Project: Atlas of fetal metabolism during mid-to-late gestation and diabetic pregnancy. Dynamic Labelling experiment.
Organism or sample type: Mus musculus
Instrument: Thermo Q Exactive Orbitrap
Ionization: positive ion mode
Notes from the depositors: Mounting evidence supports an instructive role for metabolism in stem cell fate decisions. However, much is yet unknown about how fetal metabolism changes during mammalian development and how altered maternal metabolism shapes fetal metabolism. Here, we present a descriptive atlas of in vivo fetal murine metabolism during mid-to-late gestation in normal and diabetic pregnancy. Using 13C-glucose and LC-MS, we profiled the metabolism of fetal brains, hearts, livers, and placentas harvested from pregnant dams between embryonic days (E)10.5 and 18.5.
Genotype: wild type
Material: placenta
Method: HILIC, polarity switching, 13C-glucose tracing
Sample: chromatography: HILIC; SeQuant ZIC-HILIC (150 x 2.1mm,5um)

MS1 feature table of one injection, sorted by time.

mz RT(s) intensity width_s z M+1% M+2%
472.8347 889 3.8e3 40 - - -
588.7852 893 4.6e3 36 - - -
284.9198 893 4.2e3 47 - - -
256.2627 893 3.6e3 40 - - -
85.0652 893 2.9e3 96 - - -
81.0452 893 2.8e3 47 - - -
396.8476 896 1.8e4 46 - - -
73.0847 896 1.8e4 163 - - -
388.8512 896 5.6e3 50 - - -
272.9144 896 5.0e3 52 - - -
494.8146 896 4.6e3 30 - - -
528.8019 896 3.3e3 30 - - -
332.1845 896 3.1e3 57 - - -
684.7612 896 3.0e3 26 - - -
214.1794 896 2.7e3 37 - - -
212.1067 899 2.2e4 23 - - -
266.8963 899 1.7e4 53 - - -
608.7749 899 6.4e3 39 - - -
393.4427 899 5.2e3 33 - - -
546.8011 899 4.3e3 33 - - -
552.3891 899 3.1e3 20 - - -
356.8551 903 2.5e4 50 - - -
502.8115 903 1.1e4 39 - - -
584.8023 903 6.1e3 33 - - -
573.9498 903 4.8e3 43 - - -
334.8732 903 4.2e3 30 - - -
463.9523 903 3.9e3 30 - - -
440.8372 903 3.8e3 23 - - -
522.8140 903 3.7e3 33 - - -
129.1273 903 3.3e3 30 - - -
250.8912 906 3.5e4 50 - - -
290.8835 906 3.5e4 50 - - -
180.9637 906 2.5e4 66 - - -
146.1650 906 1.9e4 713 - - -
462.8191 906 1.5e4 43 - - -
286.9276 906 1.4e4 56 - - -
352.8990 906 5.7e3 29 - - -
529.9239 906 4.9e3 36 - - -
507.9785 906 4.7e3 43 - - -
418.8553 906 4.1e3 36 - - -
644.7687 906 3.6e3 23 - - -
484.8944 906 3.3e3 26 - - -
168.1382 906 3.1e3 26 - - -
524.8191 906 3.1e3 23 - - -
568.7830 909 1.2e4 43 - - -
674.7468 909 7.4e3 36 - - -
110.1047 909 5.4e3 163 - - -
404.4341 909 5.0e3 33 - - -
600.7793 909 4.8e3 33 - - -
500.8224 909 4.2e3 26 - - -
351.4518 909 4.1e3 39 - - -
185.1171 909 3.3e3 78 - - -
398.8391 913 8.9e3 53 - - -
545.8065 913 4.4e3 19 - - -
484.8409 916 6.3e3 52 - - -
652.7641 916 4.2e3 33 - - -
113.1156 919 8.7e4 249 - - -
112.1090 919 6.3e3 19 - - -
590.8059 919 5.0e3 16 - - -
128.0818 919 4.6e3 614 - - -
360.8775 919 4.6e3 23 - - -
251.0539 919 3.4e3 20 - - -
95.0607 922 7.9e4 73 - - -
393.8632 922 1.9e4 30 - - -
700.7645 922 8.6e3 33 - - -
822.7385 922 6.7e3 30 - - -
866.7235 922 5.1e3 39 - - -
497.8547 922 4.9e3 23 - - -
73.0653 922 4.4e3 611 - - -
128.9474 925 6.0e4 20 - - -
764.7370 925 4.2e4 26 - - -
499.8270 925 4.0e4 30 - - -
826.7376 925 3.1e4 26 - - -
519.8383 925 2.7e4 26 - - -
583.8094 925 2.6e4 26 - - -
742.7556 925 2.5e4 30 - - -
561.8276 925 2.5e4 26 - - -
928.7570 925 1.9e4 26 - - -
550.8363 925 1.8e4 23 - - -
625.8000 925 1.6e4 26 - - -
751.7738 925 1.5e4 23 - - -
634.8189 925 1.5e4 23 - - -
954.6833 925 1.3e4 30 - - -
793.7643 925 1.3e4 23 - - -
932.7012 925 1.1e4 30 - - -
447.3466 925 1.0e4 23 - - -
968.7744 925 9.5e3 26 - - -
466.8555 925 9.3e3 23 - - -
817.7183 925 7.8e3 17 - - -
791.7918 925 7.6e3 20 - - -
802.7812 925 7.6e3 20 - - -
875.7727 925 6.8e3 20 - - -
886.7649 925 6.6e3 20 - - -
216.0661 925 6.0e3 42 - - -
531.3285 925 4.6e3 17 - - -
592.8012 929 1.0e5 30 1 7 22
128.9482 929 1.0e5 20 - - -
530.8275 929 9.0e4 30 1 7 -
128.9576 929 9.0e4 20 - - -
508.8457 929 7.7e4 26 - - -
614.8095 929 7.4e4 26 1 10 -
541.8184 929 5.3e4 26 - - -
435.8544 929 4.4e4 30 - - -
698.7641 929 4.3e4 30 - - -
466.8410 929 3.6e4 23 - - -
804.7568 929 3.2e4 26 1 17 -
605.7913 929 3.1e4 26 - - -
140.9712 929 3.0e4 73 - - -
667.7917 929 2.9e4 23 - - -
413.8591 929 2.7e4 26 - - -
316.1874 929 2.6e4 26 1 21 -
603.8191 929 2.4e4 23 - - -
687.8007 929 2.1e4 20 - - -
844.7734 929 1.8e4 20 - - -
477.8453 929 1.8e4 30 - - -
128.9439 929 1.8e4 16 - - -
572.8025 929 1.8e4 20 - - -
762.7645 929 1.7e4 20 - - -
822.7915 929 1.7e4 26 - - -
711.7544 929 1.7e4 20 - - -
718.7998 929 1.7e4 16 - - -
740.7827 929 1.7e4 20 - - -
729.7915 929 1.6e4 23 - - -
738.8100 929 1.6e4 26 - - -
771.7829 929 1.6e4 20 - - -
665.8186 929 1.6e4 20 - - -
870.7010 929 1.5e4 26 - - -
835.7556 929 1.4e4 20 - - -
548.8639 929 1.3e4 23 - - -
815.7454 929 1.3e4 20 - - -
581.8367 929 1.3e4 23 - - -
256.0583 929 1.3e4 16 - - -
824.7653 929 1.2e4 20 - - -
539.8454 929 1.0e4 23 - - -
623.8276 929 1.0e4 26 - - -
908.7456 929 9.7e3 17 - - -
731.7631 929 9.2e3 16 - - -
678.7792 929 8.9e3 20 - - -
846.7451 929 8.8e3 20 - - -
112.1163 929 8.7e3 83 - - -
542.3201 929 8.4e3 26 - - -
800.8084 929 8.1e3 23 - - -
884.7909 929 7.2e3 26 - - -
375.1883 929 5.9e3 20 - - -
806.7278 929 4.8e3 20 - - -
335.1567 929 4.5e3 166 - - -
112.9798 932 9.5e4 10 - - -
252.9277 932 9.0e4 16 - - -
592.8274 932 7.8e4 26 1 7 -
636.7916 932 7.5e4 30 - - -
296.9174 932 6.9e4 16 - - -
314.9018 932 5.8e4 16 - - -
166.9746 932 5.8e4 16 - - -
720.7735 932 4.9e4 30 - - -
486.8633 932 4.9e4 16 - - -
698.7914 932 4.9e4 26 1 9 -
570.8459 932 4.7e4 26 - - -
676.8096 932 4.6e4 26 - - -
358.8917 932 4.3e4 16 - - -
782.7737 932 3.7e4 26 - - -
405.1986 932 3.5e4 30 1 15 -
654.8278 932 3.1e4 26 - - -
420.8658 932 2.4e4 30 - - -
464.8817 932 2.3e4 20 - - -
656.8012 932 2.3e4 23 - - -
252.0245 932 2.2e4 16 - - -
625.7835 932 2.0e4 20 - - -
760.7922 932 1.9e4 26 - - -
398.8840 932 1.9e4 20 - - -
866.7545 932 1.8e4 20 - - -
354.8942 932 1.8e4 23 - - -
906.7747 932 1.8e4 30 - - -
709.7834 932 1.7e4 33 - - -
296.0508 932 1.7e4 20 - - -
632.8462 932 1.7e4 26 - - -
813.7733 932 1.4e4 20 - - -
716.8273 932 1.4e4 30 - - -
707.8090 932 1.3e4 20 - - -
773.7546 932 1.3e4 20 - - -
689.7725 932 1.2e4 23 - - -
888.7385 932 1.2e4 20 - - -
855.7644 932 1.2e4 20 - - -
848.7173 932 1.1e4 23 - - -
877.7453 932 1.1e4 20 - - -
212.9354 932 1.0e4 13 - - -
950.7367 932 9.9e3 26 - - -
910.7203 932 9.3e3 23 - - -
795.7372 932 8.8e3 20 - - -
162.9532 932 8.8e3 16 - - -
897.7564 932 8.6e3 20 - - -
250.1772 932 7.8e3 16 - - -
990.7550 932 7.6e3 23 - - -
335.1243 932 6.9e3 17 - - -
837.7243 932 6.8e3 20 - - -
234.0702 932 6.1e3 20 - - -
647.7818 932 6.0e3 16 - - -
919.7379 932 5.8e3 16 - - -
206.9430 932 5.6e3 56 - - -
696.8180 932 4.0e3 20 - - -
192.9645 935 2.1e4 17 - - -
